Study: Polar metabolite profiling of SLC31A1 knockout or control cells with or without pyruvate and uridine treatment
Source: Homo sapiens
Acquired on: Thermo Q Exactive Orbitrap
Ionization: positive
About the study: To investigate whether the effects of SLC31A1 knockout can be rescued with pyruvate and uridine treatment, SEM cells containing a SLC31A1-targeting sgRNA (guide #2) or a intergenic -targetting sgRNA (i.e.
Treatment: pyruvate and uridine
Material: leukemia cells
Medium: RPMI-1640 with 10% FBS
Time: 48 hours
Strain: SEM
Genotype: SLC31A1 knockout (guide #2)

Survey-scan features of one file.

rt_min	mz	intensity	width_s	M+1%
18.22	670.801	3.5e5	12	-
18.22	798.743	1.8e5	9	-
18.22	838.757	1.6e5	10	-
18.22	736.744	1.5e5	12	-
18.22	714.734	6.4e4	13	-
18.22	86.060	5.5e4	110	-
18.22	113.071	5.5e4	9	-
18.22	140.126	4.9e4	35	-
18.22	160.060	4.3e4	110	-
18.24	144.921	3.1e5	7	-
18.24	330.875	2.7e5	15	-
18.24	710.816	2.0e5	12	-
18.24	398.844	1.7e5	13	-
18.24	816.780	1.7e5	12	-
18.24	436.839	1.6e5	13	-
18.24	144.880	1.2e5	7	-
18.24	938.720	9.5e4	9	-
18.24	458.809	5.6e4	17	-
18.24	239.148	5.2e4	110	-
18.24	296.131	4.7e4	66	-
18.27	396.872	4.4e5	13	-
18.27	186.918	4.0e5	19	-
18.27	118.086	3.5e5	110	-
18.27	562.773	1.8e5	13	-
18.27	690.715	1.5e5	7	-
18.27	624.745	1.3e5	12	-
18.27	144.935	1.3e5	17	-
18.27	226.910	9.8e4	12	-
18.27	374.890	9.7e4	16	-
18.27	814.719	9.1e4	14	-
18.27	172.152	9.0e4	110	-
18.27	832.754	9.0e4	19	-
18.27	726.788	8.5e4	16	-
18.27	420.853	8.2e4	12	-
18.27	190.050	7.7e4	107	-
18.27	374.865	7.5e4	9	-
18.27	848.722	7.3e4	14	-
18.27	570.782	6.6e4	10	-
18.27	186.196	6.0e4	72	-
18.27	458.874	5.7e4	18	-
18.27	270.900	5.6e4	7	-
18.27	251.185	5.5e4	113	-
18.27	626.744	3.7e4	10	-
18.29	496.830	4.2e5	17	-
18.29	518.786	3.8e5	12	-
18.29	558.828	3.3e5	20	-
18.29	584.756	2.8e5	12	-
18.29	518.812	2.8e5	14	-
18.29	664.793	2.5e5	12	-
18.29	540.795	2.1e5	15	-
18.29	624.772	2.0e5	10	-
18.29	602.793	1.8e5	15	-
18.29	686.771	1.7e5	13	-
18.29	708.753	1.7e5	10	-
18.29	646.755	1.6e5	10	-
18.29	748.768	1.5e5	16	-
18.29	668.738	1.2e5	13	-
18.29	730.737	1.1e5	13	-
18.29	160.893	1.1e5	20	-
18.29	642.808	8.7e4	13	-
18.29	916.736	8.5e4	13	-
18.29	854.732	8.4e4	14	-
18.29	746.711	7.9e4	17	-
18.29	752.715	7.7e4	18	-
18.29	420.331	7.2e4	94	-
18.29	586.755	6.9e4	6	-
18.29	792.735	6.3e4	6	-
18.29	137.071	5.5e4	107	-
18.29	830.692	5.4e4	11	-
18.29	419.858	5.3e4	10	-
18.29	230.907	4.5e4	10	-
18.29	266.923	4.0e4	15	-
18.32	434.829	3.8e5	20	-
18.32	580.811	2.7e5	18	-
18.32	534.760	1.9e5	24	-
18.32	158.154	1.7e5	127	-
18.32	480.791	1.3e5	18	-
18.32	436.826	8.7e4	12	-
18.32	329.004	8.0e4	113	-
18.32	640.720	7.7e4	12	-
18.32	186.924	6.7e4	9	-
18.32	474.847	5.4e4	18	-
18.32	520.810	5.1e4	9	-
18.32	768.690	5.0e4	30	-
18.32	129.102	4.9e4	66	-
18.32	582.810	4.8e4	11	-
18.32	308.881	4.7e4	36	-
18.32	602.729	4.2e4	30	-
18.34	328.865	4.2e5	21	-
18.34	456.811	3.5e5	15	-
18.34	161.905	2.8e5	21	-
18.34	412.846	2.6e5	18	-
18.34	284.875	1.8e5	21	-
18.34	534.786	1.6e5	20	-
18.34	290.910	1.6e5	18	-
18.34	252.896	1.3e5	21	-
18.34	680.762	1.3e5	26	-
18.34	352.844	1.3e5	21	-
18.34	770.751	1.2e5	16	-
18.34	616.701	1.1e5	23	-
18.34	496.766	1.1e5	21	-
18.34	346.849	1.0e5	15	-
18.34	196.938	1.0e5	35	-
18.34	786.726	8.9e4	23	-
18.34	870.707	7.9e4	12	-
18.34	368.818	7.9e4	18	-
18.34	75.100	6.3e4	107	-
18.34	706.691	6.3e4	29	-
18.34	160.955	6.2e4	26	-
18.34	970.660	6.1e4	20	-
18.34	762.681	6.0e4	26	-
18.34	560.827	6.0e4	18	-
18.34	414.845	5.7e4	20	-
18.34	846.660	4.8e4	23	-
18.34	452.800	4.6e4	12	-
18.34	170.117	4.6e4	11	-
18.34	824.683	3.9e4	24	-
18.34	536.785	3.7e4	17	-
18.34	280.136	3.3e4	9	-
18.34	129.066	3.0e4	105	-
18.37	494.767	4.5e5	26	-
18.37	80.954	3.2e5	26	-
18.37	144.922	2.7e5	23	-
18.37	240.886	2.3e5	20	-
18.37	512.804	2.2e5	21	-
18.37	600.731	2.1e5	20	-
18.37	596.785	1.5e5	24	-
18.37	618.764	1.3e5	18	-
18.37	702.745	1.3e5	21	-
18.37	430.792	1.3e5	24	-
18.37	144.882	1.2e5	20	-
18.37	724.728	1.0e5	18	-
18.37	634.738	9.0e4	23	-
18.37	740.703	7.3e4	21	-
18.37	157.134	7.3e4	116	-
18.37	306.882	7.1e4	21	-
18.37	700.682	5.8e4	18	-
18.37	330.863	5.3e4	24	-
18.37	808.708	5.1e4	8	-
18.37	536.759	5.1e4	23	-
18.37	242.884	4.4e4	14	-
18.37	159.186	3.6e4	104	-
18.37	151.087	3.6e4	34	-
18.37	79.990	3.1e4	26	-
18.39	244.883	2.6e5	21	-
18.39	510.741	2.4e5	21	-
18.39	450.803	2.1e5	21	-
18.39	574.803	1.9e5	21	-
18.39	428.819	1.7e5	23	-
18.39	160.908	1.6e5	20	-
18.39	162.905	1.3e5	24	-
18.39	590.777	1.3e5	20	-
18.39	578.748	1.2e5	20	-
18.39	160.907	1.1e5	21	-
18.39	594.723	8.7e4	21	-
18.39	406.774	8.2e4	20	-
18.39	886.683	6.3e4	21	-
18.39	160.910	6.1e4	18	-
18.39	136.022	5.5e4	102	-
18.39	142.123	4.8e4	32	-
18.42	472.785	2.1e5	23	-
18.42	300.811	1.3e5	17	-
18.42	528.778	1.2e5	18	-
18.42	556.765	1.2e5	24	-
18.42	488.759	1.1e5	20	-
18.42	640.746	1.1e5	21	-
18.42	718.719	1.1e5	21	-
18.42	612.755	1.1e5	18	-
18.42	662.730	8.3e4	35	-
18.42	156.945	7.4e4	40	-
18.42	632.675	7.4e4	18	-
18.42	802.701	7.2e4	20	-
18.42	155.045	5.5e4	110	-
18.42	514.802	5.3e4	21	-
18.42	262.855	4.6e4	18	-
18.42	672.696	4.5e4	15	-
18.42	552.759	3.6e4	14	-
18.42	138.055	3.6e4	96	-
18.42	707.727	3.5e4	11	-
18.42	704.744	3.3e4	20	-
18.42	128.071	3.2e4	42	-
18.44	338.804	3.5e5	18	-
18.44	366.820	3.2e5	21	-
18.44	404.776	2.6e5	20	-
18.44	444.769	2.5e5	17	-
18.44	344.839	1.8e5	20	-
18.44	382.794	1.7e5	18	-
18.44	160.896	1.6e5	18	-
18.44	656.721	9.5e4	20	-
18.44	466.777	9.2e4	18	-
18.44	550.736	8.9e4	23	-
18.44	550.760	8.8e4	18	-
18.44	512.740	8.5e4	18	-
18.44	138.919	8.1e4	27	-
18.44	460.743	7.9e4	14	-
18.44	678.699	7.7e4	18	-
18.44	572.740	7.5e4	20	-
18.44	446.767	7.3e4	18	-
18.44	180.871	7.1e4	18	-
18.44	734.694	6.9e4	17	-
